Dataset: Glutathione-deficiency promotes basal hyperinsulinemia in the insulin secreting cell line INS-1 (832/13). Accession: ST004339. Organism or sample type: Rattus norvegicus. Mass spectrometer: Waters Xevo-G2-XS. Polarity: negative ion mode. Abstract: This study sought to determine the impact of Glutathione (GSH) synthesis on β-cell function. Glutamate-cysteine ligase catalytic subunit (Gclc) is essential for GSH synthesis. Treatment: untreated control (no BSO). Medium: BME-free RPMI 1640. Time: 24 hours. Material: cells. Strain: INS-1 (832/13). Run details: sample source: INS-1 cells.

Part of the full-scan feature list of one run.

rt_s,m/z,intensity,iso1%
33,351.252,7.1e4,-
33,256.525,3.8e4,-
33,269.249,3.7e4,-
33,561.486,2.3e4,34
33,481.300,2.1e4,33
33,625.423,1.5e4,-
33,291.070,6.9e3,-
33,429.223,6.9e3,-
33,730.542,6.9e3,-
33,355.196,5.3e4,19
33,167.106,2.0e4,-
33,323.218,1.7e4,22
33,483.309,1.4e4,29
33,275.168,1.2e4,-
33,701.503,1.1e4,48
33,345.280,9.0e3,-
33,401.232,6.6e3,-
33,181.023,6.5e3,-
33,169.086,6.1e3,-
33,667.535,6.0e3,-
33,533.450,6.0e3,-
33,211.097,3.5e4,-
33,597.392,2.5e4,35
33,431.284,2.5e4,29
33,237.090,2.3e4,14
33,289.085,1.9e4,-
33,325.312,1.6e4,27
33,319.225,1.4e4,-
33,449.255,1.1e4,32
33,501.321,8.5e3,-
33,477.287,8.1e3,-
33,471.229,7.4e3,39
33,453.220,7.3e3,-
33,125.096,5.7e3,-
34,357.134,6.9e4,19
34,165.040,4.2e4,-
34,435.241,2.8e4,27
34,124.990,2.3e4,-
34,154.063,2.2e4,-
34,207.138,2.1e4,-
34,96.959,2.1e4,-
34,300.085,1.7e4,-
34,253.217,1.3e4,-
34,811.524,1.3e4,54
34,397.107,1.1e4,-
34,246.007,7.7e3,-
34,188.985,7.4e3,-
34,837.539,6.7e3,-
34,379.113,6.3e3,-
34,373.199,5.7e3,-
34,457.248,2.3e4,31
34,269.128,1.9e4,-
34,495.244,1.9e4,33
34,439.236,8.8e3,34
34,797.511,8.0e3,44
34,809.509,5.2e3,-
34,233.047,5.9e4,-
34,144.045,5.2e4,9
34,467.213,3.4e4,-
34,615.351,3.1e4,61
34,136.016,2.4e4,-
34,317.247,1.7e4,26
34,105.016,1.5e4,-
34,653.303,1.3e4,38
34,339.328,1.0e4,-
34,293.177,8.4e3,-
34,593.160,7.4e3,59
34,153.017,6.8e3,-
34,219.029,6.7e3,-
34,565.311,5.7e3,-
34,74.990,5.6e3,-
34,613.339,6.0e4,33
34,138.019,5.0e4,-
34,429.080,4.7e4,-
34,183.010,7.3e3,-
34,321.241,6.1e3,-
35,415.251,4.5e4,-
35,154.946,3.4e4,-
35,196.024,3.0e4,-
35,172.957,2.5e4,-
35,135.043,2.0e4,-
35,493.227,1.6e4,-
35,501.132,1.2e4,35
35,409.271,1.1e4,-
35,423.264,9.4e3,-
35,998.691,7.3e3,-
35,367.284,6.7e4,22
35,213.077,4.7e4,-
35,313.148,4.1e4,18
35,185.154,3.9e4,10
35,94.980,2.6e4,-
35,232.925,2.2e4,-
35,150.000,2.0e4,-
35,119.975,1.9e4,-
35,265.146,1.3e4,-
35,196.993,1.2e4,-
35,76.969,1.2e4,-
35,254.905,1.1e4,-
35,202.054,9.3e3,-
35,119.015,8.4e3,-
35,1066.712,7.3e3,58
35,489.281,7.0e3,-
35,214.913,6.2e3,-
35,1064.697,6.0e3,-
35,474.359,6.0e4,-
35,470.328,2.7e4,-
35,499.308,2.5e4,29
35,369.164,2.4e4,28
35,466.297,2.2e4,-
35,469.213,1.6e4,-
35,367.147,1.3e4,-
35,1040.698,1.0e4,-
35,273.130,9.6e3,-
36,366.150,7.2e4,-
36,434.237,6.4e4,-
36,339.324,3.7e4,-
36,412.248,3.4e4,-
36,153.980,2.4e4,-
36,440.281,2.4e4,-
36,436.250,2.2e4,-
36,349.144,2.0e4,-
36,541.321,1.7e4,-
36,223.133,1.5e4,-
36,258.082,1.1e4,-
36,404.280,1.1e4,-
36,402.267,1.1e4,-
36,465.290,9.5e3,-
36,255.032,8.4e3,-
36,332.675,7.4e3,-
36,427.260,5.8e3,-
36,843.809,7.2e4,-
36,228.069,6.7e4,-
36,93.033,5.2e4,-
36,235.140,2.4e4,-
36,468.218,2.4e4,-
36,376.252,2.1e4,-
36,110.974,1.6e4,-
36,414.267,1.4e4,-
36,665.358,1.4e4,43
36,348.220,1.4e4,-
36,193.087,1.1e4,-
36,673.324,7.1e3,-
36,635.505,6.6e3,-
36,651.337,6.2e3,-
36,857.534,7.9e4,39
36,811.547,7.6e4,40
36,831.519,7.5e4,34
36,731.484,7.2e4,-
36,715.454,6.5e4,38
36,779.487,6.2e4,51
36,755.485,6.2e4,40
36,763.456,5.4e4,44
36,787.456,5.0e4,46
36,279.536,5.0e4,-
36,829.503,4.2e4,-
36,334.205,3.8e4,-
36,743.764,3.3e4,-
36,295.263,3.2e4,20
36,740.458,2.7e4,-
36,729.475,2.6e4,41
36,803.496,2.0e4,-
36,745.999,1.8e4,-
36,1125.773,1.7e4,-
36,753.474,1.6e4,49
36,609.484,1.6e4,-
36,1145.739,1.5e4,-
36,713.441,1.5e4,-
36,1171.754,1.4e4,60
36,633.485,1.2e4,-
36,607.470,1.2e4,-
36,476.222,1.1e4,-
36,291.232,9.6e3,-
36,631.468,9.2e3,-
36,1143.727,9.1e3,-
36,1170.745,8.8e3,-
36,860.557,8.6e3,70
36,1119.723,8.5e3,-
36,827.490,8.2e3,-
36,1149.767,7.7e3,-
36,407.351,7.5e3,-
36,893.538,7.5e3,-
36,653.457,7.3e3,-
36,853.504,7.0e3,-
36,320.189,6.6e3,-
36,734.502,5.8e3,-
37,1097.741,1.9e4,69
37,1123.757,1.8e4,60
37,583.471,1.5e4,40
37,268.236,1.5e4,-
37,1121.748,1.5e4,-
37,750.516,1.3e4,-
37,1147.757,1.2e4,-
37,1095.732,9.7e3,72
37,629.453,7.5e3,-
37,1100.758,7.0e3,-
37,1071.729,6.7e3,76
37,664.532,5.1e3,-
37,739.459,3.1e4,-
37,587.500,2.6e4,39
37,585.486,2.4e4,42
37,589.517,1.8e4,40
37,581.452,1.6e4,39
37,605.453,1.3e4,47
37,366.227,9.8e3,-
37,1073.743,9.3e3,54
37,1075.756,7.6e3,-
37,854.487,6.9e3,-
37,1049.740,6.3e3,-
37,1069.710,5.3e3,-
37,904.496,3.9e4,48
37,559.469,3.8e4,34
37,562.489,1.6e4,-
37,880.499,1.4e4,43
37,368.240,1.3e4,-
37,856.503,1.2e4,-
37,876.461,8.8e3,-
37,926.480,7.9e3,52
37,882.512,6.8e3,-
37,951.485,6.1e3,-
37,879.483,5.7e3,-
38,146.965,1.1e4,-
38,226.190,7.7e3,-
39,180.032,1.9e4,-
39,363.250,1.1e4,-
39,351.251,2.0e4,22
39,349.235,1.4e4,21
39,284.574,7.0e3,-
39,279.536,2.2e4,-
39,347.221,9.5e3,-
39,561.485,5.0e4,-
39,93.033,3.1e4,7
39,557.454,3.0e4,34
40,340.206,2.8e4,-
40,248.973,1.3e4,-
40,555.438,9.4e3,33
40,601.448,7.0e3,-
40,258.243,7.0e3,-
40,323.219,6.1e4,16
40,337.234,5.3e4,20
40,256.525,2.6e4,-
40,531.438,2.2e4,34
40,171.011,1.1e4,-
40,174.022,7.6e3,-
40,373.202,7.1e3,-
40,811.683,7.0e3,49
40,573.446,5.6e3,-
40,549.430,5.4e3,-
40,363.246,8.4e3,-
40,575.465,7.6e3,-
40,519.438,7.0e3,34
41,251.201,2.9e4,-
41,239.201,8.4e3,-
41,200.013,5.6e3,-
41,187.097,5.4e3,-
41,505.422,4.0e4,27
41,367.145,3.6e4,-
41,227.473,2.8e4,-
41,477.391,2.5e4,28
41,503.406,7.7e3,34
41,529.423,5.8e3,-
41,186.022,4.4e4,-
41,158.060,3.1e4,17
41,94.979,3.0e4,-
41,212.223,1.9e4,-
41,172.956,1.7e4,-
41,449.361,1.0e4,-
41,167.060,8.5e3,-
41,335.217,5.8e3,-
42,182.045,4.4e4,-
42,154.946,2.1e4,-
42,232.925,1.4e4,-
42,138.054,1.1e4,-
42,119.016,1.1e4,-
42,196.993,1.0e4,-
42,223.170,9.6e3,-
42,135.044,7.4e3,-
42,499.364,6.1e3,-
42,661.520,7.8e4,43
42,316.086,4.7e4,15
42,805.522,3.7e4,47
42,247.039,2.1e4,-
42,683.501,1.3e4,-
42,673.518,7.5e3,-
42,181.025,5.2e3,-
42,306.175,5.2e3,-
42,675.536,7.3e4,43
42,258.085,2.8e4,21
42,197.153,2.4e4,14
42,365.267,2.3e4,-
42,421.328,2.1e4,-
42,399.310,2.0e4,-
42,263.023,1.9e4,-
42,411.290,1.9e4,-
42,697.516,1.2e4,-
42,802.517,1.1e4,60
43,364.179,3.2e4,-
43,790.510,2.2e4,-
43,341.268,1.7e4,-
43,283.108,1.7e4,-
43,193.089,1.4e4,-
43,373.144,1.0e4,-
43,355.284,6.3e3,-
43,419.255,6.5e4,-
43,400.177,6.4e4,28
43,391.224,5.7e4,-
43,234.064,5.4e4,-
43,417.239,3.8e4,-
43,319.226,3.0e4,-
43,597.293,2.8e4,-
43,415.225,2.7e4,-
43,341.158,2.3e4,-
43,371.279,1.4e4,-
43,230.047,1.1e4,-
43,599.310,9.8e3,-
43,808.538,8.8e3,-
43,122.974,5.6e3,-
43,543.280,7.3e4,27
43,499.320,5.6e4,-
43,549.334,4.9e4,-
43,402.299,4.4e4,-
43,733.502,4.1e4,-
43,313.239,3.7e4,26
43,459.272,3.4e4,-
43,691.455,3.0e4,34
43,129.054,2.9e4,-
43,441.334,2.9e4,-
43,321.243,2.5e4,-
43,396.346,2.4e4,-
43,394.332,2.2e4,-
43,428.315,2.0e4,-
43,433.330,1.3e4,-
43,361.164,1.1e4,-
43,385.295,5.7e3,-
44,482.292,5.6e4,26
44,447.288,5.2e4,-
44,192.115,4.2e4,-
44,255.088,3.6e4,-
44,177.090,3.3e4,-
44,243.198,2.8e4,-
44,187.132,2.8e4,-
44,406.256,2.4e4,-
44,241.181,2.1e4,-
44,497.164,2.1e4,-
44,393.241,1.8e4,-
44,207.138,1.6e4,-
44,705.476,9.2e3,-
44,359.165,8.5e3,-
44,335.221,8.3e3,-
44,315.254,7.2e4,21
44,978.716,7.1e4,-
44,390.265,7.0e4,-
44,342.264,7.0e4,-
44,368.279,6.4e4,-
44,356.278,6.3e4,-
44,898.654,5.8e4,52
44,209.154,4.9e4,-
44,370.295,4.6e4,-
44,434.210,4.0e4,-
44,823.561,3.6e4,-
44,180.066,3.6e4,-
44,384.311,3.5e4,-
44,312.254,3.0e4,-
44,849.579,2.8e4,-
44,382.294,2.8e4,-
44,414.263,2.8e4,-
44,528.271,2.6e4,-
44,190.086,2.5e4,-
44,914.681,2.4e4,-
44,338.269,2.4e4,-
44,920.643,2.3e4,57
44,360.256,1.8e4,-
44,906.620,1.5e4,-
44,911.629,1.5e4,-
44,387.275,1.2e4,-
44,328.240,1.1e4,-
44,835.570,9.9e3,-
44,173.117,9.6e3,-
44,707.475,6.7e3,-
44,872.638,7.3e4,46
44,748.804,7.1e4,-
44,880.608,6.4e4,50
44,896.634,3.8e4,57
44,758.511,3.4e4,-
44,746.788,3.3e4,-
44,732.492,2.6e4,-
44,822.582,2.5e4,-
44,327.233,2.3e4,-
44,904.605,2.2e4,64
44,243.195,2.0e4,-
44,834.584,1.4e4,-
44,244.100,1.3e4,-
44,436.283,1.2e4,-
45,780.554,7.8e4,45
45,762.789,7.8e4,-
45,812.544,6.8e4,45
45,894.620,5.9e4,52
45,756.555,5.7e4,43
45,726.515,5.5e4,-
45,728.525,5.4e4,44
45,698.490,5.1e4,-
